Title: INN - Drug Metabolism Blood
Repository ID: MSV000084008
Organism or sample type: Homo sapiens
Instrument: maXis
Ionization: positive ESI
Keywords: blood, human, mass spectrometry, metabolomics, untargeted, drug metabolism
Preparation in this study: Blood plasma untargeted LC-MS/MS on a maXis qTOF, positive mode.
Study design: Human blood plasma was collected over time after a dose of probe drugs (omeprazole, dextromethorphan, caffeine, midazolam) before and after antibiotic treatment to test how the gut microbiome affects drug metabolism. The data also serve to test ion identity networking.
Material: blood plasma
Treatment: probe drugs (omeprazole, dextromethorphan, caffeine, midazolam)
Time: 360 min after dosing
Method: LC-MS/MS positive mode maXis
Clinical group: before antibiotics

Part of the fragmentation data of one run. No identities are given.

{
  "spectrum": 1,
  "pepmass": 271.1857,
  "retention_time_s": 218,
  "mz": [271.185, 187.997, 231.089, 174.026, 249.102],
  "relInt": [100, 12, 11, 9, 5]
}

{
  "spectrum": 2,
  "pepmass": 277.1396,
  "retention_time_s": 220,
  "mz": [277.138, 275.272, 236.023, 126.967, 211.984, 106.084, 194.974],
  "relInt": [100, 10, 7, 5, 4, 4, 3]
}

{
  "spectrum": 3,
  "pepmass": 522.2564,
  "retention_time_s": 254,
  "mz": [520.340, 184.071, 522.251, 481.238, 104.107, 385.274, 466.053, 349.247, 463.215, 520.287, 218.864, 461.210, 239.931, 481.072, 173.018, 335.214, 367.265, 483.244, 125.092, 155.012, 243.134, 461.152, 481.142, 145.994, 147.113, 353.987, 354.073, 347.888],
  "relInt": [100, 65, 46, 45, 32, 25, 15, 15, 13, 12, 12, 11, 11, 11, 10, 10, 9, 9, 9, 8, 8, 8, 8, 8, 8, 8, 8, 7]
}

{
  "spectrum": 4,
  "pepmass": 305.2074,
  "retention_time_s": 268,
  "mz": [305.206, 155.087, 225.072, 261.112, 212.233, 209.114, 303.676],
  "relInt": [100, 16, 15, 14, 10, 9, 7]
}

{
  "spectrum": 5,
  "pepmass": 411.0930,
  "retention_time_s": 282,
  "mz": [411.093, 357.284, 339.218, 192.965, 391.283, 273.010, 223.097, 281.933, 409.301, 283.156, 93.068, 264.275, 378.160, 393.213, 294.983, 387.148, 409.268, 296.927, 207.134],
  "relInt": [100, 22, 12, 12, 11, 10, 9, 9, 9, 8, 8, 7, 7, 7, 7, 6, 6, 6, 5]
}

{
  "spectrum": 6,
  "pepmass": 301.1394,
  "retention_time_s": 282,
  "mz": [301.142, 135.114, 83.050, 247.240, 109.099, 86.097, 266.261, 283.261, 156.109, 290.166, 97.098, 81.070, 297.059, 266.248, 212.240, 115.074, 197.132, 167.133, 255.114, 259.163, 181.156, 121.099, 139.149, 270.103],
  "relInt": [100, 11, 10, 9, 9, 8, 8, 8, 8, 8, 7, 7, 6, 6, 6, 6, 6, 5, 5, 5, 5, 5, 5, 4]
}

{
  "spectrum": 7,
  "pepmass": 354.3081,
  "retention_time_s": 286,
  "mz": [331.303, 99.062, 313.301, 332.301, 314.292, 349.327, 335.288, 348.973, 272.195, 307.266, 333.019, 127.093, 207.094, 315.186, 85.098, 113.073, 331.269, 299.059, 306.874, 103.058, 130.066, 293.172, 114.074, 237.026, 195.135, 295.273, 229.039, 249.258],
  "relInt": [100, 30, 29, 28, 19, 13, 12, 12, 11, 10, 10, 10, 9, 9, 9, 9, 9, 9, 9, 9, 9, 9, 8, 8, 8, 8, 7, 7]
}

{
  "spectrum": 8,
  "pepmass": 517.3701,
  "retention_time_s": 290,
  "mz": [517.371, 205.163, 322.243, 223.171, 244.847, 455.146, 178.981, 451.304, 327.267, 121.064, 393.243, 515.357, 369.286, 405.178, 301.210, 257.009, 460.277, 496.205, 514.359, 175.113, 153.016, 465.365, 323.252, 405.287, 290.946, 433.210, 461.377, 485.381],
  "relInt": [100, 20, 20, 19, 18, 16, 13, 13, 13, 12, 12, 12, 11, 11, 11, 10, 10, 10, 10, 10, 9, 9, 8, 8, 8, 8, 8, 8]
}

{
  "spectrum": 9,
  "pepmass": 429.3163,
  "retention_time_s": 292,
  "mz": [427.209, 314.967, 259.238, 358.234, 223.165, 224.922, 203.018, 247.052, 402.207, 301.210, 160.038],
  "relInt": [100, 71, 67, 63, 57, 57, 53, 49, 47, 45, 43]
}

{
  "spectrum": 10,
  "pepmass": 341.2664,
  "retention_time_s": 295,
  "mz": [341.265, 298.275, 83.084, 121.103, 282.282, 119.983, 280.261, 245.223, 263.227, 127.072, 322.246, 301.841, 229.121, 302.852, 184.172, 299.889, 319.301],
  "relInt": [100, 13, 9, 8, 7, 7, 7, 6, 6, 5, 5, 5, 5, 4, 4, 4, 4]
}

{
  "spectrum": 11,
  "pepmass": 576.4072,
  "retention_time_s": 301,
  "mz": [576.408, 574.389, 403.927, 539.314, 313.218, 386.195, 302.800, 528.010, 319.232, 324.115, 561.420, 399.004, 97.100, 167.030, 490.120, 498.150, 529.368, 353.235, 379.281, 322.150, 382.774, 573.401, 447.046, 538.283, 308.106, 386.309, 492.184, 502.093],
  "relInt": [100, 48, 24, 24, 23, 23, 22, 22, 21, 20, 19, 17, 16, 16, 16, 16, 16, 16, 15, 15, 15, 15, 14, 14, 14, 14, 14, 13]
}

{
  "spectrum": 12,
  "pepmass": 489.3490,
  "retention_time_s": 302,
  "mz": [487.356, 449.264, 187.040, 307.215, 471.341, 279.132, 299.253, 162.047, 247.162, 217.191, 212.145, 487.228, 219.135, 345.244, 410.926, 198.865, 303.222, 337.229, 377.254, 473.313, 480.142, 450.776, 441.836, 195.911, 460.991, 197.095, 343.265, 261.787],
  "relInt": [100, 13, 11, 11, 10, 9, 9, 8, 8, 8, 8, 8, 7, 7, 7, 7, 6, 6, 6, 6, 6, 6, 5, 5, 5, 5, 4, 4]
}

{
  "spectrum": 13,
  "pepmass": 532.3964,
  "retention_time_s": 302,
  "mz": [515.366, 529.297, 353.269, 294.951, 361.224, 129.054, 286.915, 493.389, 244.032, 95.084, 530.591, 308.180, 473.275, 529.378, 127.111, 291.162, 341.176, 361.942, 417.299, 436.329, 501.380, 447.217, 395.757, 235.063, 310.246, 489.206],
  "relInt": [100, 87, 54, 51, 50, 47, 47, 47, 44, 40, 40, 38, 38, 38, 37, 37, 37, 37, 37, 35, 35, 34, 31, 29, 25, 24]
}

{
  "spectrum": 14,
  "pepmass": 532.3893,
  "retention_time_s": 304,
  "mz": [530.339, 475.348, 529.347, 487.379, 515.388, 344.257, 363.242, 210.125, 395.262, 403.239, 197.010, 324.794, 255.151, 277.080, 478.345, 451.354, 413.333, 474.281, 475.284, 507.296, 403.325, 495.293, 515.312, 391.131, 279.912, 357.229, 486.247, 512.345],
  "relInt": [100, 61, 53, 47, 47, 43, 42, 41, 41, 41, 39, 39, 37, 37, 37, 36, 34, 34, 34, 34, 33, 32, 30, 29, 28, 26, 26, 26]
}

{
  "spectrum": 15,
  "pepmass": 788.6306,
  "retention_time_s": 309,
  "mz": [184.072, 788.622, 185.072, 785.662, 786.615, 394.185, 786.646, 80.947, 708.570, 450.117, 370.988, 563.500, 573.253, 457.210, 519.283, 497.267, 605.530, 605.563, 769.438, 423.318, 626.604, 443.225, 770.199, 325.159, 460.245],
  "relInt": [100, 25, 10, 4, 3, 3, 3, 3, 3, 3, 3, 3, 3, 3, 3, 2, 2, 2, 2, 2, 2, 2, 2, 2, 2]
}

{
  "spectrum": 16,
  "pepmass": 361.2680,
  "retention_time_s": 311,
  "mz": [361.269, 119.084, 242.282, 268.295, 345.164, 241.284, 202.172, 261.073, 338.848, 139.071, 269.293],
  "relInt": [100, 71, 52, 44, 40, 29, 26, 24, 24, 23, 23]
}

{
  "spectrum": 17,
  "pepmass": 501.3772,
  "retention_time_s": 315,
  "mz": [501.374, 465.312, 424.265, 499.337, 143.084, 209.230, 442.808, 465.383, 211.135, 313.359, 413.312, 304.235, 466.400, 311.196, 169.097, 201.003, 373.293, 279.065, 340.803, 481.376, 213.022, 384.784, 181.100, 240.195, 431.338, 485.392, 361.258, 443.206],
  "relInt": [100, 12, 11, 10, 10, 10, 9, 9, 8, 8, 8, 7, 7, 7, 7, 7, 7, 7, 7, 7, 6, 6, 5, 5, 5, 5, 5, 5]
}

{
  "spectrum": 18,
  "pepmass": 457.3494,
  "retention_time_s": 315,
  "mz": [457.349, 401.339, 455.306, 205.101, 439.376, 351.145, 261.123, 401.265, 125.131, 265.768, 207.037, 410.056, 148.984, 400.336, 367.777, 433.157, 329.320, 426.302, 443.206, 374.208],
  "relInt": [100, 12, 8, 6, 6, 6, 6, 6, 5, 5, 5, 5, 4, 4, 4, 3, 3, 3, 3, 3]
}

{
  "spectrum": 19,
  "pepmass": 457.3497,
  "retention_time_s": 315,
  "mz": [457.349, 401.336, 366.143, 416.220, 391.364, 217.982, 337.195, 139.112, 179.103, 235.061, 427.307, 439.357, 441.278, 373.280, 403.351, 368.234, 359.328, 230.041, 419.347, 421.338, 321.271, 393.356, 412.352, 177.132, 235.244, 415.315, 347.006, 454.411],
  "relInt": [100, 13, 7, 6, 6, 6, 5, 5, 5, 5, 5, 5, 5, 5, 5, 4, 4, 4, 4, 4, 3, 3, 3, 3, 3, 3, 2, 2]
}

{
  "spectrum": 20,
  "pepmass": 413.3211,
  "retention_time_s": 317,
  "mz": [413.324, 274.071, 372.324, 173.088, 274.184, 84.084, 197.124, 379.368, 81.072, 347.833, 213.060, 165.086, 199.172, 273.063, 345.766, 154.999, 268.860, 243.850],
  "relInt": [100, 10, 10, 9, 9, 9, 9, 9, 9, 9, 9, 8, 7, 7, 7, 7, 6, 6]
}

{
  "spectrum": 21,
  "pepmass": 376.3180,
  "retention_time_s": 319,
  "mz": [376.315, 247.243, 339.095, 296.259, 133.099, 207.854, 355.739],
  "relInt": [100, 6, 5, 5, 4, 4, 4]
}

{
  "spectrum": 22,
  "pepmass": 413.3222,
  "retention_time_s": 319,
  "mz": [413.323, 229.043, 375.330, 119.088, 163.076, 80.947, 393.349, 242.837, 249.222, 297.256, 325.270, 142.939, 392.198, 411.304],
  "relInt": [100, 9, 8, 8, 8, 7, 7, 7, 6, 6, 6, 5, 5, 4]
}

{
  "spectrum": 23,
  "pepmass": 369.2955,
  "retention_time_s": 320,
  "mz": [369.296, 125.130, 80.948, 312.137, 199.129, 367.144, 311.182, 353.104, 349.308, 243.210, 146.120, 173.133, 197.195, 90.977, 287.274, 324.010, 365.014, 367.280, 327.231, 268.273, 367.252, 243.067, 359.157, 352.891],
  "relInt": [100, 13, 12, 11, 10, 10, 8, 8, 8, 7, 7, 7, 6, 6, 6, 6, 6, 5, 5, 4, 4, 4, 3, 3]
}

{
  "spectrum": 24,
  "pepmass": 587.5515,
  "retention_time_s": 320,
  "mz": [587.550, 585.413, 537.454, 297.124, 585.342, 551.332, 573.445, 511.232, 343.299, 540.597, 82.944, 523.327, 537.500, 271.117, 299.139, 392.719, 489.184, 395.192, 338.293, 550.298, 387.315, 324.875, 551.252, 304.744, 499.382, 567.455, 275.234, 538.934],
  "relInt": [100, 14, 7, 7, 6, 6, 6, 6, 5, 5, 5, 5, 5, 5, 4, 4, 4, 4, 4, 4, 3, 3, 3, 3, 3, 3, 3, 3]
}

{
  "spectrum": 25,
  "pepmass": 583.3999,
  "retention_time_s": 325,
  "mz": [583.402, 565.384, 566.392, 141.090, 308.162, 568.400, 514.274, 129.055, 124.090, 328.987, 441.177, 581.293, 465.289, 581.426, 83.086, 383.173, 466.404, 470.293, 519.309, 525.352, 529.319, 503.248, 223.028, 309.075, 563.432, 389.343, 541.182, 123.114],
  "relInt": [100, 32, 19, 17, 17, 16, 15, 14, 14, 14, 14, 14, 13, 13, 12, 12, 12, 12, 12, 12, 12, 12, 11, 11, 11, 11, 11, 10]
}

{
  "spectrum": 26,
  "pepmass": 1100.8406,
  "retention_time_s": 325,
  "mz": [561.413, 562.420, 563.428, 566.471, 564.418, 1049.495, 485.170, 563.352, 399.174, 491.366, 521.426, 283.183, 887.812, 1061.872, 439.191, 557.385, 682.057, 647.461, 1058.920, 333.113, 608.284, 630.444, 431.338, 492.364, 1019.247, 577.363, 588.552, 480.779],
  "relInt": [100, 27, 12, 8, 5, 4, 4, 4, 4, 3, 3, 3, 3, 3, 3, 3, 3, 3, 3, 3, 3, 3, 3, 3, 3, 3, 3, 3]
}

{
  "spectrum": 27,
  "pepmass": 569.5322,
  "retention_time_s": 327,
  "mz": [569.532, 310.314, 283.289, 526.408, 551.521, 525.314, 535.329, 533.325, 567.384, 131.069, 317.256, 141.089, 281.291, 566.622, 531.436, 552.640, 82.948, 127.078, 267.228, 549.819, 149.132, 554.443, 296.023, 513.300, 551.459, 566.560, 312.321, 515.439],
  "relInt": [100, 7, 6, 6, 5, 5, 5, 4, 4, 4, 4, 4, 4, 3, 3, 3, 3, 3, 3, 3, 3, 3, 3, 3, 3, 3, 3, 3]
}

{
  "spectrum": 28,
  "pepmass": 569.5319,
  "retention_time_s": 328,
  "mz": [569.533, 551.525, 518.474, 549.449, 566.567, 317.253, 530.226, 566.446, 567.400, 535.328, 567.859, 371.301, 347.879, 179.146, 266.118, 519.413, 337.160, 408.339, 300.308, 552.469, 340.263, 547.554, 223.163, 549.381, 115.035, 449.334, 537.359, 297.110],
  "relInt": [100, 23, 19, 18, 15, 15, 15, 15, 13, 12, 12, 11, 11, 10, 10, 9, 9, 9, 9, 9, 8, 8, 8, 8, 8, 8, 8, 7]
}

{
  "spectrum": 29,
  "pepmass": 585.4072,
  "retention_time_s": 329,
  "mz": [361.232, 253.216, 361.195, 583.392, 567.465, 570.386, 147.118, 311.237, 328.209, 496.250, 80.950, 499.976, 317.178, 459.312, 518.176, 267.195, 359.214, 408.317, 382.311, 188.017, 395.307, 547.263, 549.293, 567.421, 163.145, 299.227, 565.377, 335.220],
  "relInt": [100, 45, 35, 32, 26, 24, 21, 21, 19, 19, 19, 18, 18, 18, 17, 16, 16, 16, 15, 15, 15, 15, 15, 15, 14, 14, 14, 13]
}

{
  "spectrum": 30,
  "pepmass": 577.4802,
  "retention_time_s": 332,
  "mz": [577.473, 559.475, 125.131, 183.138, 463.376, 557.448, 541.451, 575.456, 165.126, 229.140, 153.124, 279.231, 544.288, 575.391, 349.367, 307.265, 393.370, 139.110, 561.492, 111.120, 245.226, 575.336, 81.065, 121.085, 279.199, 141.094, 517.316, 319.260],
  "relInt": [100, 34, 30, 30, 28, 26, 25, 20, 20, 20, 20, 19, 18, 18, 17, 17, 16, 16, 15, 15, 15, 13, 13, 13, 13, 12, 12, 12]
}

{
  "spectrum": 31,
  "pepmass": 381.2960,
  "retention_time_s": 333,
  "mz": [381.297, 338.343, 379.314, 379.203, 269.276, 379.171, 219.208, 97.098, 184.073, 229.054, 343.176, 374.744, 289.085, 269.144, 234.115, 378.785, 319.108, 185.238, 320.190, 309.811, 341.128, 377.856],
  "relInt": [100, 4, 2, 1, 1, 1, 1, 1, 1, 1, 1, 1, 1, 1, 1, 1, 1, 1, 1, 1, 1, 1]
}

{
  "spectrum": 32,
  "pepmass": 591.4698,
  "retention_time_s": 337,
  "mz": [575.465, 589.440, 588.548, 591.468, 339.249, 557.453, 576.465, 279.231, 277.209, 589.556, 173.132, 307.223, 137.131, 435.370, 589.391, 157.126, 461.379, 577.491, 588.429, 313.157, 109.105, 219.217, 573.454, 213.160, 472.163, 503.377, 555.445, 308.250],
  "relInt": [100, 79, 58, 57, 37, 33, 32, 26, 25, 25, 20, 19, 16, 16, 15, 13, 13, 13, 13, 13, 12, 12, 12, 12, 11, 11, 11, 11]
}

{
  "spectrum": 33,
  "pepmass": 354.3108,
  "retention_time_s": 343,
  "mz": [331.300, 313.294, 131.085, 332.309, 354.315, 77.004, 138.067, 113.084, 111.116, 135.084, 175.000, 117.074, 147.083, 89.042, 179.179, 286.257, 275.243, 294.720],
  "relInt": [100, 19, 17, 15, 14, 11, 11, 8, 8, 7, 7, 6, 6, 5, 5, 5, 4, 4]
}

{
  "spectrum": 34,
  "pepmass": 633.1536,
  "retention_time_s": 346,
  "mz": [633.148, 631.456, 630.245, 332.107, 630.473, 629.559, 331.093, 335.220, 343.097, 333.101, 324.125, 373.097, 587.479, 353.228, 206.122, 323.139, 183.100, 333.209, 279.185, 409.124, 477.287, 343.067, 350.162, 351.220, 223.077, 268.988, 297.127, 551.319],
  "relInt": [100, 81, 63, 57, 23, 20, 19, 16, 15, 14, 14, 14, 13, 13, 11, 10, 10, 10, 10, 10, 10, 9, 9, 9, 9, 9, 9, 9]
}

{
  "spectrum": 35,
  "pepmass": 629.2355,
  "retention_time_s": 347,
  "mz": [331.103, 343.098, 629.240, 332.106, 344.098, 627.467, 371.096, 627.412, 372.140, 123.082, 185.994, 215.746, 299.073, 627.227, 308.305, 531.311, 151.071, 557.494, 197.017, 224.086, 596.357, 137.045, 197.186, 224.057, 373.096, 591.491, 615.506, 627.311],
  "relInt": [100, 48, 41, 20, 11, 11, 8, 6, 5, 4, 4, 4, 4, 4, 4, 4, 4, 4, 4, 4, 4, 3, 3, 3, 3, 3, 3, 3]
}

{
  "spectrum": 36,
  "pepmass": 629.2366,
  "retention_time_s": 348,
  "mz": [331.100, 629.231, 343.104, 332.103, 344.106, 627.463, 345.102, 374.178, 80.949, 353.223, 193.115, 391.198, 337.154, 286.012, 331.066, 311.245, 225.095, 281.248, 375.167, 615.400, 133.096, 253.213, 297.082, 305.173, 353.141, 569.420, 299.064, 318.243],
  "relInt": [100, 47, 43, 36, 22, 12, 9, 9, 9, 9, 7, 7, 6, 6, 6, 6, 6, 6, 6, 6, 5, 5, 5, 5, 5, 5, 5, 5]
}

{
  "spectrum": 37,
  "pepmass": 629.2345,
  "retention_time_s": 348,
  "mz": [331.100, 629.240, 343.100, 391.194, 332.104, 459.271, 627.419, 627.346, 239.163, 223.061, 269.250, 586.364, 591.210, 489.458, 511.377, 547.429, 626.402, 90.974, 144.892, 449.328, 541.228, 318.131, 339.174, 519.240, 371.094, 392.212, 376.192, 390.469],
  "relInt": [100, 53, 46, 26, 23, 22, 17, 14, 12, 12, 12, 12, 12, 11, 11, 11, 11, 11, 11, 11, 11, 11, 10, 10, 10, 10, 9, 9]
}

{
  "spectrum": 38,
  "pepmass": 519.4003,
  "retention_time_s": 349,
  "mz": [239.160, 519.401, 517.386, 303.226, 505.418, 279.235, 240.168, 485.408, 483.358, 235.203, 516.385, 341.280, 353.316, 371.265, 377.240, 162.138, 517.246, 281.154, 291.178, 190.899, 161.091, 305.244, 307.195, 506.428, 151.109, 194.054, 237.148, 477.400],
  "relInt": [100, 50, 23, 20, 19, 12, 11, 11, 9, 9, 8, 7, 7, 7, 7, 7, 7, 6, 6, 6, 5, 5, 5, 5, 5, 5, 5, 5]
}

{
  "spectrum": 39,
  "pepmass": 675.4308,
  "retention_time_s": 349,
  "mz": [639.459, 640.470, 361.227, 641.461, 462.312, 672.591, 673.492, 292.297, 233.173, 671.363, 80.948, 615.425, 630.374, 643.186, 245.084, 340.862, 547.428, 651.444, 317.131, 383.331, 487.274, 311.217, 416.118, 395.371, 299.260, 359.220, 477.344, 672.547],
  "relInt": [100, 40, 14, 14, 11, 10, 9, 8, 8, 7, 7, 7, 6, 6, 6, 6, 6, 6, 6, 6, 6, 6, 6, 6, 5, 5, 5, 5]
}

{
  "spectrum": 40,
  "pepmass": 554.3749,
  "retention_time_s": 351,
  "mz": [551.633, 554.371, 551.427, 263.206, 550.624, 395.343, 385.349, 552.631, 247.240, 267.263, 551.471, 551.537, 551.255, 517.456, 175.032, 535.483, 240.035, 363.238, 443.251, 447.273, 494.454, 552.496, 241.211, 279.235, 254.192, 414.097, 415.335, 448.801],
  "relInt": [100, 38, 19, 14, 12, 12, 11, 11, 11, 11, 11, 10, 10, 10, 9, 9, 9, 9, 9, 9, 9, 9, 8, 8, 8, 8, 8, 8]
}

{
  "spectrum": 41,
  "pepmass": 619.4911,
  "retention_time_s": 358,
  "mz": [619.492, 617.478, 339.250, 540.015, 340.254, 337.231, 616.467, 477.989, 338.231, 395.965, 250.903, 267.944, 320.228, 311.948, 291.935, 516.019, 413.985, 345.165, 274.927, 289.938, 475.989, 559.018, 228.904, 331.950, 186.971, 309.953, 339.303],
  "relInt": [100, 23, 20, 4, 3, 3, 2, 1, 1, 1, 1, 1, 1, 1, 1, 1, 1, 1, 1, 1, 1, 1, 1, 1, 1, 1, 1]
}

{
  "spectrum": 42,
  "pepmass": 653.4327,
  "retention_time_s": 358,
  "mz": [391.195, 393.192, 653.428, 373.182, 394.189, 389.185, 651.409, 392.180, 371.204, 392.223, 637.488, 177.004, 185.011, 369.387, 619.458, 612.412, 591.419, 621.439, 375.189, 199.003, 357.176, 377.181, 455.081, 181.049, 281.255, 533.353, 604.451, 167.040],
  "relInt": [100, 75, 49, 43, 24, 19, 14, 12, 11, 11, 10, 9, 9, 8, 8, 8, 8, 8, 8, 7, 7, 7, 7, 7, 7, 7, 7, 7]
}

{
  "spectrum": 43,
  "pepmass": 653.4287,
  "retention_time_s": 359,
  "mz": [391.201, 393.197, 373.187, 653.425, 206.173, 371.171, 651.422, 649.950, 374.170, 389.178, 179.180, 225.053, 390.194, 81.069, 375.181, 325.151, 619.417, 388.206, 299.252, 420.367, 595.426, 173.011, 198.995, 199.027, 617.423, 193.083, 249.987, 373.104],
  "relInt": [100, 36, 32, 31, 15, 13, 13, 10, 10, 10, 10, 10, 9, 8, 8, 8, 8, 8, 7, 7, 6, 6, 6, 6, 6, 6, 6, 6]
}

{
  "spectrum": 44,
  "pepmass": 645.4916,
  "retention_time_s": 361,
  "mz": [645.489, 642.479, 643.487, 361.237, 362.231, 607.428, 253.914, 643.422, 307.120, 80.949, 297.817, 291.112, 289.145, 600.405, 363.231, 445.212, 616.464, 258.063, 281.984, 344.990, 98.104, 355.760, 471.893, 566.599, 625.334, 301.099, 352.853, 368.181],
  "relInt": [100, 52, 24, 20, 19, 19, 18, 17, 15, 15, 14, 13, 13, 13, 11, 11, 11, 10, 10, 10, 10, 10, 10, 10, 9, 9, 9, 9]
}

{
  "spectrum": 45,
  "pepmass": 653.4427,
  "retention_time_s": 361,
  "mz": [391.194, 393.186, 373.187, 392.201, 617.410, 610.415, 281.241, 375.181, 621.449, 311.137, 389.194, 279.230, 374.190, 448.824, 533.118, 291.020, 243.049, 376.191, 416.779, 516.778, 638.491, 245.071, 255.060, 475.181, 651.345, 371.025, 371.263, 613.425],
  "relInt": [100, 39, 36, 32, 24, 20, 18, 17, 16, 12, 12, 12, 12, 12, 12, 11, 11, 11, 11, 11, 10, 10, 10, 9, 9, 9, 9, 9]
}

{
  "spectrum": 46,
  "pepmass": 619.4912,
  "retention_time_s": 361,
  "mz": [619.491, 339.248, 617.472, 340.250, 337.233, 540.007, 617.404, 319.220, 477.983, 558.018, 455.979, 170.964, 269.935, 560.521, 186.960, 246.916, 337.158, 541.004, 415.983, 353.957, 448.800, 547.905, 475.983, 212.911, 475.332, 111.115, 363.181, 393.965],
  "relInt": [100, 19, 19, 4, 3, 3, 2, 2, 2, 1, 1, 1, 1, 1, 1, 1, 1, 1, 1, 1, 1, 1, 1, 1, 1, 1, 1, 1]
}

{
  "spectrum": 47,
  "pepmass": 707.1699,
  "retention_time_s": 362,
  "mz": [707.169, 357.068, 372.102, 356.065, 223.063, 359.036, 291.131, 371.105, 429.104, 431.087, 621.500, 355.066, 375.107, 225.046, 373.098, 448.126, 297.082, 298.076, 672.409, 147.116, 343.021, 452.744, 703.565, 704.271, 266.993, 296.253, 395.141, 478.840],
  "relInt": [100, 8, 8, 7, 6, 4, 4, 4, 4, 3, 3, 3, 3, 3, 3, 3, 3, 3, 3, 2, 2, 2, 2, 2, 2, 2, 2, 2]
}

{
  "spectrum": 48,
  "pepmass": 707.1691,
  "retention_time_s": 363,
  "mz": [707.169, 373.101, 447.115, 357.068, 371.106, 223.062, 372.102, 431.086, 358.060, 224.067, 429.086, 225.057, 430.084, 375.097, 376.093, 445.116, 371.061, 356.070, 140.069, 438.811, 355.061, 226.064, 575.273, 690.548, 705.328, 107.964, 133.105, 433.084],
  "relInt": [100, 8, 8, 7, 6, 5, 5, 5, 4, 3, 3, 3, 3, 2, 2, 2, 2, 2, 2, 2, 2, 2, 2, 2, 2, 2, 2, 2]
}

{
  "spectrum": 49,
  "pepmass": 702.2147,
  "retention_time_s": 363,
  "mz": [429.092, 371.105, 281.049, 355.069, 445.118, 356.068, 297.081, 266.998, 359.026, 431.086, 299.061, 663.454, 373.098, 285.008, 357.068, 341.016, 223.066, 446.122, 283.049, 372.109, 430.087, 207.033, 167.053, 643.430, 360.018, 216.921, 300.045, 334.700],
  "relInt": [100, 85, 70, 67, 65, 57, 43, 42, 41, 37, 32, 29, 29, 28, 27, 27, 25, 24, 17, 15, 15, 14, 14, 12, 12, 11, 11, 10]
}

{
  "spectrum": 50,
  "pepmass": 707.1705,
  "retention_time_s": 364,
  "mz": [707.170, 357.064, 372.103, 299.062, 356.069, 355.065, 447.114, 361.034, 374.093, 371.101, 373.111, 431.062, 673.399, 446.121, 686.544, 227.052, 223.057, 342.017, 224.064, 297.074, 267.001, 359.024, 301.066, 349.209, 659.637, 521.136, 432.087, 447.072],
  "relInt": [100, 5, 5, 4, 3, 3, 3, 3, 2, 2, 2, 2, 2, 2, 2, 2, 2, 2, 2, 2, 2, 2, 2, 2, 2, 2, 1, 1]
}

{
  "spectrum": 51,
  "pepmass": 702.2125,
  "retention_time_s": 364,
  "mz": [371.101, 355.071, 223.063, 429.087, 299.059, 356.079, 446.118, 445.120, 663.441, 372.099, 373.102, 359.022, 430.089, 341.017, 447.116, 281.051, 431.097, 297.075, 559.520, 283.048, 167.059, 357.060, 225.040, 285.003, 667.497, 642.494, 359.223, 520.139],
  "relInt": [100, 78, 55, 42, 40, 29, 28, 25, 24, 20, 20, 18, 16, 14, 14, 14, 14, 13, 13, 12, 11, 11, 11, 11, 9, 9, 8, 8]
}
